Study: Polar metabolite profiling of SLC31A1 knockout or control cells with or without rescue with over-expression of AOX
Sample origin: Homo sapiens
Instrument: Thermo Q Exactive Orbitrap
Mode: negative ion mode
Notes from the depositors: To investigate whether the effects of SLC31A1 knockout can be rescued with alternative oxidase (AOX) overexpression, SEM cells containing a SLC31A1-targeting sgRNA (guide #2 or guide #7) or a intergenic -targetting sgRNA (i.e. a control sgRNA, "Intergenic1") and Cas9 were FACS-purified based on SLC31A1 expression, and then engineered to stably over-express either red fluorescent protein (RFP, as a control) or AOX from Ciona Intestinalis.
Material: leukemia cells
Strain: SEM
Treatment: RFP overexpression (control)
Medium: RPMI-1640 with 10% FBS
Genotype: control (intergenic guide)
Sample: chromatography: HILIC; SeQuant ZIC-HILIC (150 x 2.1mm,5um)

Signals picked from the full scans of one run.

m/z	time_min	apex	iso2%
168.962	17.93	2.6e5	-
683.779	17.93	2.6e5	-
388.888	17.93	2.4e5	-
225.969	17.93	2.3e5	-
600.817	17.93	2.3e5	-
420.865	17.93	2.2e5	-
646.792	17.93	2.0e5	-
351.963	17.93	1.6e5	-
586.819	17.93	1.3e5	-
271.946	17.95	1.9e5	-
348.889	17.96	1.2e6	-
336.901	17.96	1.2e6	-
91.639	17.96	4.5e5	-
91.638	17.96	1.9e5	-
82.087	17.96	1.6e5	-
648.121	17.96	1.4e5	-
83.726	17.96	1.3e5	-
655.292	17.96	1.2e5	-
641.779	17.96	1.0e5	-
732.429	17.98	3.7e5	-
257.922	17.98	2.2e5	-
115.004	17.98	1.6e5	-
76.200	17.98	1.6e5	-
310.954	17.98	1.5e5	-
199.955	17.98	1.5e5	-
354.893	17.98	1.4e5	-
466.859	17.98	1.1e5	-
93.861	17.98	9.9e4	-
328.892	17.98	9.8e4	-
206.950	18.01	1.1e6	-
162.905	18.01	2.6e5	-
228.839	18.01	2.3e5	-
270.962	18.01	1.6e5	-
527.330	18.01	1.2e5	-
294.769	18.01	1.1e5	-
587.852	18.01	1.0e5	-
434.856	18.01	9.9e4	-
268.974	18.01	8.5e4	-
305.920	18.01	7.9e4	-
555.826	18.02	9.5e4	-
138.999	18.03	1.7e5	-
387.880	18.03	1.4e5	-
122.931	18.03	1.2e5	-
228.913	18.05	1.7e5	-
268.895	18.05	8.4e4	-
96.988	18.05	1.5e6	-
127.004	18.05	3.6e5	-
297.915	18.05	2.4e5	-
360.895	18.05	1.7e5	-
402.373	18.05	1.5e5	-
540.820	18.05	1.0e5	-
369.386	18.05	8.5e4	-
612.309	18.05	8.0e4	-
254.930	18.07	8.7e4	-
124.002	18.08	5.9e5	-
124.972	18.08	3.2e5	-
386.882	18.08	1.9e5	-
188.948	18.08	1.9e5	-
84.991	18.08	1.3e5	-
101.989	18.08	1.2e5	-
123.003	18.08	1.2e5	-
412.887	18.10	7.9e4	-
228.917	18.10	1.7e5	-
266.929	18.10	1.7e5	-
205.974	18.10	1.1e5	-
134.047	18.10	9.7e4	-
334.732	18.10	7.7e4	-
688.769	18.13	1.4e5	-
122.025	18.13	1.1e5	-
268.974	18.13	9.4e4	-
641.286	18.15	7.6e4	-
726.752	18.15	4.5e5	-
746.748	18.15	4.1e5	-
673.770	18.15	3.7e5	-
799.732	18.15	2.8e5	-
852.716	18.15	2.4e5	-
342.884	18.15	2.3e5	-
163.016	18.15	1.8e5	-
885.701	18.15	1.7e5	-
306.922	18.15	1.4e5	-
248.974	18.15	1.2e5	-
199.955	18.15	8.0e4	-
737.421	18.15	7.5e4	-
567.802	18.17	3.4e5	-
587.799	18.17	2.3e5	-
461.838	18.17	1.7e5	-
621.289	18.17	8.7e4	-
693.767	18.18	4.9e5	-
640.783	18.18	4.5e5	-
946.672	18.18	4.2e5	-
668.766	18.18	3.4e5	-
832.715	18.18	3.1e5	-
779.736	18.18	2.6e5	-
122.963	18.18	1.7e5	-
188.929	18.18	1.7e5	-
162.971	18.18	1.6e5	-
229.966	18.18	1.2e5	-
376.372	18.18	1.0e5	-
727.755	18.18	7.9e4	-
246.981	18.18	7.4e4	-
408.856	18.20	1.4e6	-
620.786	18.20	4.0e5	-
409.358	18.20	1.5e5	-
356.874	18.20	1.4e5	-
674.272	18.20	7.7e4	-
787.722	18.20	2.4e5	-
98.025	18.20	1.6e5	-
938.681	18.20	1.5e5	-
774.733	18.20	1.3e5	-
905.697	18.20	1.2e5	-
735.741	18.20	1.1e5	-
87.045	18.20	1.1e5	-
808.064	18.20	9.8e4	-
880.698	18.20	9.1e4	-
409.856	18.22	2.0e5	-
376.870	18.22	1.1e5	-
840.707	18.23	7.5e5	-
356.375	18.23	1.7e5	-
629.776	18.23	1.6e5	-
648.770	18.23	1.6e5	-
924.685	18.23	1.2e5	-
538.837	18.23	9.1e4	-
913.684	18.23	8.8e4	-
755.738	18.23	7.5e4	-
630.775	18.24	1.2e5	-
522.806	18.25	1.8e6	-
355.874	18.25	1.7e6	-
628.774	18.25	1.4e6	-
375.870	18.25	1.3e6	-
562.801	18.25	1.1e6	10
734.739	18.25	7.2e5	-
681.757	18.25	2.8e5	-
754.737	18.25	2.8e5	-
392.881	18.25	2.7e5	-
701.754	18.25	2.4e5	-
325.926	18.25	2.0e5	-
962.646	18.25	1.8e5	-
595.786	18.25	1.8e5	-
415.859	18.25	1.8e5	-
575.789	18.25	1.8e5	-
364.860	18.25	1.3e5	-
795.708	18.25	1.3e5	-
163.016	18.25	1.2e5	-
500.825	18.25	1.2e5	-
649.770	18.25	7.9e4	-
383.857	18.27	3.4e5	-
432.874	18.27	2.1e5	-
689.744	18.27	1.5e5	-
498.846	18.27	1.4e5	-
603.773	18.27	1.2e5	-
481.831	18.27	9.7e4	-
417.344	18.27	9.1e4	-
378.866	18.27	8.4e4	-
95.986	18.28	8.6e5	-
246.904	18.28	7.2e5	-
284.899	18.28	5.9e5	-
578.775	18.28	4.6e5	-
750.715	18.28	4.0e5	-
856.681	18.28	3.8e5	-
309.894	18.28	3.1e5	-
288.896	18.28	2.2e5	-
762.724	18.28	2.0e5	-
469.824	18.28	1.9e5	-
709.740	18.28	1.7e5	-
474.807	18.28	1.5e5	-
524.805	18.28	1.2e5	-
637.761	18.28	8.9e4	-
448.847	18.28	8.6e4	-
815.704	18.28	7.5e4	-
312.876	18.29	4.1e5	-
326.909	18.29	2.9e5	-
293.899	18.29	1.1e5	-
656.757	18.29	1.0e5	-
472.809	18.30	9.9e5	-
206.912	18.30	7.3e5	-
363.861	18.30	5.7e5	-
644.748	18.30	5.5e5	-
245.910	18.30	2.4e5	-
302.891	18.30	2.0e5	-
184.930	18.30	1.8e5	-
684.742	18.30	1.7e5	-
636.760	18.30	1.5e5	-
312.894	18.30	9.0e4	-
538.780	18.32	6.8e5	-
311.881	18.32	2.2e5	-
205.917	18.32	2.5e5	-
219.961	18.32	1.4e5	-
246.910	18.32	1.4e5	-
206.918	18.32	1.2e5	-
583.777	18.32	9.4e4	-
611.763	18.32	7.8e4	-
391.842	18.34	1.6e5	-
161.958	18.35	4.3e5	-
180.932	18.35	4.0e5	-
286.917	18.35	3.5e5	-
328.850	18.35	3.5e5	-
424.830	18.35	3.1e5	-
285.933	18.35	3.1e5	-
368.843	18.35	3.0e5	-
269.901	18.35	2.9e5	-
660.721	18.35	2.9e5	-
872.654	18.35	2.6e5	-
371.848	18.35	1.8e5	-
652.735	18.35	1.4e5	-
540.778	18.35	1.4e5	-
477.812	18.35	1.4e5	-
203.930	18.35	1.3e5	-
697.732	18.35	1.1e5	-
978.620	18.35	1.1e5	-
778.698	18.35	1.0e5	-
112.988	18.35	9.9e4	-
514.820	18.35	9.5e4	-
672.730	18.35	9.4e4	-
516.799	18.35	8.5e4	-
725.714	18.35	7.7e4	-
200.942	18.37	1.4e5	-
888.627	18.37	1.3e5	-
664.743	18.37	1.2e5	-
700.716	18.37	1.1e5	-
327.855	18.37	9.2e4	-
705.718	18.37	8.9e4	-
599.750	18.37	8.9e4	-
379.835	18.37	8.5e4	-
432.817	18.39	1.7e6	13
325.868	18.39	1.1e5	-
591.763	18.39	9.6e4	-
448.791	18.40	7.0e5	17
488.783	18.40	4.0e5	32
554.756	18.40	3.5e5	22
594.748	18.40	2.1e5	-
180.952	18.40	2.1e5	-
782.663	18.40	1.4e5	-
619.750	18.40	9.4e4	-
138.020	18.42	1.4e6	-
194.908	18.42	4.3e5	-
262.878	18.42	4.2e5	-
220.945	18.42	4.0e5	-
140.940	18.42	2.9e5	-
766.689	18.42	2.0e5	-
344.824	18.42	1.8e5	-
285.875	18.42	1.7e5	-
119.002	18.42	1.6e5	-
485.798	18.42	1.1e5	-
112.988	18.42	8.6e4	-
187.935	18.42	8.4e4	-
627.736	18.42	8.2e4	-
301.907	18.42	7.7e4	-
74.968	18.42	7.4e4	-
95.986	18.45	1.6e6	-
139.976	18.45	1.3e6	-
222.886	18.45	5.5e5	-
384.817	18.45	1.5e5	-
272.901	18.45	1.2e5	-
97.984	18.45	1.1e5	-
493.785	18.45	8.7e4	-
300.873	18.45	8.7e4	-
504.757	18.47	1.4e5	-
160.950	18.47	9.8e5	-
72.970	18.47	9.5e5	-
342.826	18.47	7.3e5	-
382.819	18.47	6.3e5	-
276.854	18.47	5.9e5	23
236.862	18.47	4.5e5	-
198.906	18.47	4.1e5	-
118.958	18.47	2.5e5	-
464.764	18.47	1.7e5	-
398.793	18.47	1.6e5	-
570.730	18.47	1.5e5	-
358.800	18.47	1.2e5	-
610.724	18.47	1.0e5	-
238.860	18.47	1.0e5	-
466.762	18.47	8.0e4	-
154.916	18.50	2.7e5	-
440.804	18.50	1.3e5	-
206.929	18.50	9.9e4	-
304.870	18.53	1.2e5	-
141.974	18.53	1.1e5	-
112.988	18.53	9.3e4	-
676.698	18.55	1.3e5	-
713.705	18.58	8.7e4	-
112.988	18.65	1.1e5	-
709.740	18.80	8.4e4	-
742.725	18.80	8.3e4	-
656.757	18.85	8.7e4	-
734.739	18.86	1.6e5	-
962.646	18.88	9.7e4	-
112.988	18.88	7.5e4	-
506.833	18.90	1.9e5	-
681.758	18.90	8.3e4	-
689.745	18.93	9.0e4	-
648.770	18.95	7.5e4	-
840.708	18.96	1.5e5	-
546.825	18.96	1.0e5	-
112.988	18.96	9.5e4	-
640.784	18.96	7.4e4	-
946.673	18.99	8.2e4	-
612.801	19.01	1.3e5	-
367.883	19.03	1.6e5	-
347.887	19.04	1.8e5	-
129.020	19.27	7.4e5	-
94.993	19.53	4.6e5	-
99.009	19.79	3.6e5	-
94.993	19.82	5.1e5	-
